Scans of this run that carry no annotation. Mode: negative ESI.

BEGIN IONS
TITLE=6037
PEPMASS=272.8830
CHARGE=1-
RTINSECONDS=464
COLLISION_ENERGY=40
61.988 12
78.959 3
99.926 5
116.928 100
127.051 3
236.862 3
254.872 3
272.883 29
END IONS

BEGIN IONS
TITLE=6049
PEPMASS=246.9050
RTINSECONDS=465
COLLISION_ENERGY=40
63.978 4
67.016 4
78.959 43
80.963 21
100.934 9
103.891 4
115.920 6
116.928 19
127.989 4
152.996 25
153.998 4
155.000 41
171.006 6
173.010 15
228.945 5
229.204 12
241.114 4
246.905 100
END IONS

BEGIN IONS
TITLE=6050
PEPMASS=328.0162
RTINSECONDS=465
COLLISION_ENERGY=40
87.917 2
99.925 3
116.928 100
138.036 3
166.055 3
239.083 3
246.830 3
END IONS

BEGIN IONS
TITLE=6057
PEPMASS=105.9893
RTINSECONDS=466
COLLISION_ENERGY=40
59.996 100
78.959 50
105.989 13
END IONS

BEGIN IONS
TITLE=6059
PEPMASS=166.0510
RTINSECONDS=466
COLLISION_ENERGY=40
68.996 2
79.957 55
80.965 4
166.054 100
END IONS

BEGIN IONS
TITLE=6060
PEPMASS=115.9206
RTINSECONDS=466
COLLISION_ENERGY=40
99.926 100
115.921 44
END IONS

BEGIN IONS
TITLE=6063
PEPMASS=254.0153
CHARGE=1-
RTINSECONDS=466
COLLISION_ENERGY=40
61.988 100
END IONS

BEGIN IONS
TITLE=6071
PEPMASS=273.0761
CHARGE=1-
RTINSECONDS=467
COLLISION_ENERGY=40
61.988 13
78.959 2
99.926 4
116.928 100
236.861 3
254.872 3
END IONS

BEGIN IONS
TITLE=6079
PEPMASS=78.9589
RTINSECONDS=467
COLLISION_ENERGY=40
65.987 1
78.959 100
END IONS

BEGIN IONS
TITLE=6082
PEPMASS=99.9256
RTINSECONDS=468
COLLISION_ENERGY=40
58.030 7
75.100 2
99.926 100
END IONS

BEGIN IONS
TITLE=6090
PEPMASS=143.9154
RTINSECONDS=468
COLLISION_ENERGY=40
99.926 100
121.946 2
143.915 11
END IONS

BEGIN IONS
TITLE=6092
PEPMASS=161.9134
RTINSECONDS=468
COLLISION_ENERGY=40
115.921 100
144.891 2
161.913 16
END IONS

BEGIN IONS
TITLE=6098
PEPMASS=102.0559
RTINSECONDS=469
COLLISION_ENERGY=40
73.030 54
102.056 100
END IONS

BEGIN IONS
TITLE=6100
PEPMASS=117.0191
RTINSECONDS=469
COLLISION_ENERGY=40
99.926 100
END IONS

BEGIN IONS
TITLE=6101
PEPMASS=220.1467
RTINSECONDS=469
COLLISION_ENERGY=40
55.900 1
60.993 4
148.053 8
205.123 30
220.147 100
END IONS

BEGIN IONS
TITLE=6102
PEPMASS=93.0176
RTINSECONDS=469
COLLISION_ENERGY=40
65.040 31
73.011 58
74.991 100
76.987 48
END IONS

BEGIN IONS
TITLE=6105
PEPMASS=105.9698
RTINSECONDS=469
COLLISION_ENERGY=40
59.996 100
78.959 53
105.970 3
END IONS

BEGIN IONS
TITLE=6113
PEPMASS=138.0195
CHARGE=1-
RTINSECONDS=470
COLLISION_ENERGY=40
78.872 8
78.959 73
94.990 33
109.025 100
112.938 10
115.921 35
END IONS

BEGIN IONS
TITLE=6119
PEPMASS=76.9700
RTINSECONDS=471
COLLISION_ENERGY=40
59.967 2
59.985 2
76.970 100
END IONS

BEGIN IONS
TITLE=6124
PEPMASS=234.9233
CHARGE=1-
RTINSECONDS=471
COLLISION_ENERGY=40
78.959 5
99.008 3
99.925 4
135.066 2
156.895 11
156.936 10
177.092 3
178.099 2
190.849 19
205.123 5
208.859 5
216.862 6
216.912 27
220.122 3
220.147 66
228.870 3
228.896 3
234.923 100
END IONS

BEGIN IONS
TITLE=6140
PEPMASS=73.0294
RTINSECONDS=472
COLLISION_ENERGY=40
72.993 5
73.029 100
END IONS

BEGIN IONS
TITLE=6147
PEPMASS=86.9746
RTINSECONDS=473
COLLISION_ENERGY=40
59.014 20
72.993 24
78.959 100
84.993 8
END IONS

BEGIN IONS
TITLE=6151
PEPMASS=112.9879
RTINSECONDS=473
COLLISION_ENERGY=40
68.996 100
69.034 4
70.894 2
85.029 4
112.986 3
END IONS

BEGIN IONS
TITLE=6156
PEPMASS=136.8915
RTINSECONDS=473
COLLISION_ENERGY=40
71.912 3
93.034 19
99.926 4
108.022 3
109.057 6
110.945 4
111.937 3
112.856 2
136.892 100
END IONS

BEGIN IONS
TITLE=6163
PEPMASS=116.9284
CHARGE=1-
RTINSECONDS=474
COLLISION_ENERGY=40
62.285 2
100.926 100
END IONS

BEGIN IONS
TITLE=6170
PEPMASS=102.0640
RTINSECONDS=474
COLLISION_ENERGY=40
59.014 11
61.988 12
73.029 100
75.090 9
102.064 97
END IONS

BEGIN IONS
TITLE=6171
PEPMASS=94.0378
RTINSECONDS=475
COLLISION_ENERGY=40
66.035 6
76.970 100
94.038 68
END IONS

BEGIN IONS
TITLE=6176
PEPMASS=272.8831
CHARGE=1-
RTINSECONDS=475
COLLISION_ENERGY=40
61.988 6
78.959 4
99.926 4
116.928 100
180.900 3
236.862 3
254.873 3
272.883 27
END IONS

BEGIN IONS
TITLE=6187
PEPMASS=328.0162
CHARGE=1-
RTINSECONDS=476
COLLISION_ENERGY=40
99.926 6
116.928 100
166.055 4
328.012 3
END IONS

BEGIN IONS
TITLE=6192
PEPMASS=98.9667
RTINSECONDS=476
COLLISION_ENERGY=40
57.034 47
67.036 6
71.014 100
END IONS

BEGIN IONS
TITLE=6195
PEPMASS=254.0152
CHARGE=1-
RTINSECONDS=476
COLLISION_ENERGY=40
61.988 100
END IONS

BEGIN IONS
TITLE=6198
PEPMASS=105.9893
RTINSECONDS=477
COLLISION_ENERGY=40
59.996 100
78.959 67
105.989 13
END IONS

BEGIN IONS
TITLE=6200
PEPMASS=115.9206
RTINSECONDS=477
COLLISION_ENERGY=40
99.926 100
115.921 36
END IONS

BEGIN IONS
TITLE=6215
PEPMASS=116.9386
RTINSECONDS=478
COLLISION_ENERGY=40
99.926 100
END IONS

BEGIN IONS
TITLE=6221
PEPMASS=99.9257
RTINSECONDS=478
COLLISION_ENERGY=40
52.625 1
58.029 5
99.926 100
END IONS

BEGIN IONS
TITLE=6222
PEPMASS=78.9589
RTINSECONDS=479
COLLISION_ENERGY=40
78.919 7
78.959 100
END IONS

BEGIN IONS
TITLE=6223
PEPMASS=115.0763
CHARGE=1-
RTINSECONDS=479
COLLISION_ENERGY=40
99.926 100
END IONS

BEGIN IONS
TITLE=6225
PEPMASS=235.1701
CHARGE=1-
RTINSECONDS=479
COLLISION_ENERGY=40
61.988 11
78.959 4
99.925 3
156.895 5
156.936 12
177.092 3
178.099 5
190.848 17
205.124 11
208.860 4
216.863 3
216.912 30
220.147 100
235.171 13
END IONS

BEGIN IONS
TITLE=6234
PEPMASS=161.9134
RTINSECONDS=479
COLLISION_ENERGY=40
115.921 100
161.913 17
END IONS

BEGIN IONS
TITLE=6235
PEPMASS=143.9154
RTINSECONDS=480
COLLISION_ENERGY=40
99.926 100
143.915 9
END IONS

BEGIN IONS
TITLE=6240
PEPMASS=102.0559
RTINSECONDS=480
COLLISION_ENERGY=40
58.008 3
73.029 40
100.040 4
102.056 100
END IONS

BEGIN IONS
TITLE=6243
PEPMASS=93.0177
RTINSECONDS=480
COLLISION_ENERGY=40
65.040 31
73.011 49
74.991 100
76.987 64
END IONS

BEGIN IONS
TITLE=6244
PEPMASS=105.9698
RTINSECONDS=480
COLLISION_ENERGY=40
59.996 100
78.959 68
105.970 4
END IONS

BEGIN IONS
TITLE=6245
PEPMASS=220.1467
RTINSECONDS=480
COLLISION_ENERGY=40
59.014 1
148.053 7
202.851 1
205.123 27
220.147 100
END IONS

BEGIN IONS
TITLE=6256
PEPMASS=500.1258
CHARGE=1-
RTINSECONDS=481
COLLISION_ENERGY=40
54.020 31
87.008 100
92.943 38
232.165 55
298.899 38
406.937 41
481.273 46
END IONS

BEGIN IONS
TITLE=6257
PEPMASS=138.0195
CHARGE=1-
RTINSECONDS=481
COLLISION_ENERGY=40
75.004 10
78.959 65
94.990 33
109.025 100
115.921 39
END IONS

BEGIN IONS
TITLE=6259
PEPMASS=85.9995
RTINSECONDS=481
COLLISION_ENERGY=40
56.022 8
58.077 7
78.104 8
86.000 100
END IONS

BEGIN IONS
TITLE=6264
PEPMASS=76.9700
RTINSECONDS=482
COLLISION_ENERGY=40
59.967 2
59.985 1
76.970 100
END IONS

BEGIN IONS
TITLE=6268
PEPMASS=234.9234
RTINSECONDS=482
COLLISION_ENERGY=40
78.959 6
99.926 3
138.925 2
156.895 6
156.935 8
177.092 3
178.100 3
190.849 17
205.123 5
208.858 3
214.044 1
216.862 4
216.912 31
220.147 59
232.920 2
234.923 100
END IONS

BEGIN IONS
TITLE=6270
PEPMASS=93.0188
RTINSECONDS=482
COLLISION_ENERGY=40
65.040 33
73.011 62
74.991 100
76.988 79
76.995 13
END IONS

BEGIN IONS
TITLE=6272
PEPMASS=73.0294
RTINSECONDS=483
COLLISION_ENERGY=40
62.887 1
73.029 100
END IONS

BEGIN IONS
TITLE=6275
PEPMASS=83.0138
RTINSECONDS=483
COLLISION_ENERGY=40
55.019 76
83.014 100
END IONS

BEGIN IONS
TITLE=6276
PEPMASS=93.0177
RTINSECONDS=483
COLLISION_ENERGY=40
65.039 26
73.011 50
74.991 100
76.988 58
END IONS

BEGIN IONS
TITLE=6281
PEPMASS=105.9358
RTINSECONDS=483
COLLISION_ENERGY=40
59.996 100
78.959 68
105.936 35
END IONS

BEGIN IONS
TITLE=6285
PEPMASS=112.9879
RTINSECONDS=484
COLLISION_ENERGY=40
50.055 2
57.034 2
68.996 100
69.034 3
71.050 2
72.992 2
85.029 4
112.986 3
END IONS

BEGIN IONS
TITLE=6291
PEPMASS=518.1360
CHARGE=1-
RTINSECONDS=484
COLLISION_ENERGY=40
82.908 37
87.009 100
101.882 44
176.087 44
191.019 52
209.085 41
339.735 42
394.223 47
END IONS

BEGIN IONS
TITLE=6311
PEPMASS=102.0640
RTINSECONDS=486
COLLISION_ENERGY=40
59.014 16
60.066 9
73.030 96
102.064 100
END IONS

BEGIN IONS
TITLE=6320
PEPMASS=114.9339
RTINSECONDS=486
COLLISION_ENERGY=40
71.050 9
78.885 1
97.029 2
97.931 21
114.934 100
END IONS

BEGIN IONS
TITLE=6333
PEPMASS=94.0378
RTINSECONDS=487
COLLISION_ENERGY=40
66.035 6
76.970 100
94.038 67
END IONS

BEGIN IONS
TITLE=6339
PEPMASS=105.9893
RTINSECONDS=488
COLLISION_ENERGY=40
166.133 77
179.402 86
186.170 85
233.360 100
370.707 75
440.884 95
END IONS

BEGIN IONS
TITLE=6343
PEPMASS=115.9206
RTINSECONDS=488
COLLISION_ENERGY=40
99.926 100
115.921 48
END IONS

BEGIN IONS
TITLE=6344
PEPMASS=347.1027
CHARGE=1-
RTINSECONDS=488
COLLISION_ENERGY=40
71.014 29
74.025 64
81.069 28
97.040 53
99.056 68
99.926 42
112.987 33
118.113 33
143.046 71
173.009 38
228.230 100
265.963 33
269.125 56
304.287 75
329.014 40
347.104 81
END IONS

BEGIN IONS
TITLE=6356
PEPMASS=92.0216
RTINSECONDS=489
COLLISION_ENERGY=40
59.967 5
60.940 3
60.967 8
74.991 27
75.962 4
75.990 100
75.994 19
76.961 4
77.878 3
92.021 18
END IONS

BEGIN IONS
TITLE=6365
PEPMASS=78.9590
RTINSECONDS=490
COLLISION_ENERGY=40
78.919 7
78.959 100
END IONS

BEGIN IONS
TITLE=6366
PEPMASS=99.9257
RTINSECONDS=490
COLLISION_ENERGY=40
58.030 4
99.926 100
END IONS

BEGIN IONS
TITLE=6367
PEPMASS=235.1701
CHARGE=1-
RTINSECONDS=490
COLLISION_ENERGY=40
61.988 11
78.959 7
138.925 2
156.894 6
156.936 12
177.091 3
178.099 5
190.849 16
205.123 7
207.202 2
208.859 4
216.912 35
220.122 4
220.147 100
235.170 12
END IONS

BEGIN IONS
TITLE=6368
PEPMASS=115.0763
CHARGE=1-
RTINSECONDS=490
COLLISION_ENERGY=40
99.926 100
END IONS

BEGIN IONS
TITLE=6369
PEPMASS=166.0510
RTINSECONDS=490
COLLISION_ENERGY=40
68.996 2
79.957 53
80.965 3
166.054 100
END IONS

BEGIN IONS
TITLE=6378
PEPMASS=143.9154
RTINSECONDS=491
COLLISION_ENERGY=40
99.926 100
143.915 12
END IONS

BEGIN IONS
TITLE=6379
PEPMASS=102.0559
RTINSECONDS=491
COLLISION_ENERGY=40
57.071 4
59.014 11
59.017 5
73.029 49
102.056 100
END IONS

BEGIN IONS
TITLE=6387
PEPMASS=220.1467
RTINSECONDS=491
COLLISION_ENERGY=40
55.036 1
148.053 6
203.092 1
205.123 27
220.147 100
END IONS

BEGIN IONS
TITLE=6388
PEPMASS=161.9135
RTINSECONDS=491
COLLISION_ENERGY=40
78.959 4
115.921 100
144.891 2
161.913 16
END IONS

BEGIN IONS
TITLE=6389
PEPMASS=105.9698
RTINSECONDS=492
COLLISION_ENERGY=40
59.996 100
78.959 71
105.970 6
END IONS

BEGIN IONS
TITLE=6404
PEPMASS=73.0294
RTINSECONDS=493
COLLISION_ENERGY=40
71.013 1
73.029 100
END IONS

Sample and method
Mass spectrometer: Thermo Q Exactive HF-X Orbitrap
Study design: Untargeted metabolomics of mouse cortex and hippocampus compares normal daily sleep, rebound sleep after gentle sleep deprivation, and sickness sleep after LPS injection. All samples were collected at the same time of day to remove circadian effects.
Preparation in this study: Tissue (10 mg) extracted in 80% methanol with heavy-labelled internal standards; HILIC ZIC-pHILIC pH 9; Q Exactive HF-X, positive/negative polarity switching, full MS; pooled QC injected regularly.
Method: data-dependent MS/MS, negative mode
Run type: pooled QC
Sample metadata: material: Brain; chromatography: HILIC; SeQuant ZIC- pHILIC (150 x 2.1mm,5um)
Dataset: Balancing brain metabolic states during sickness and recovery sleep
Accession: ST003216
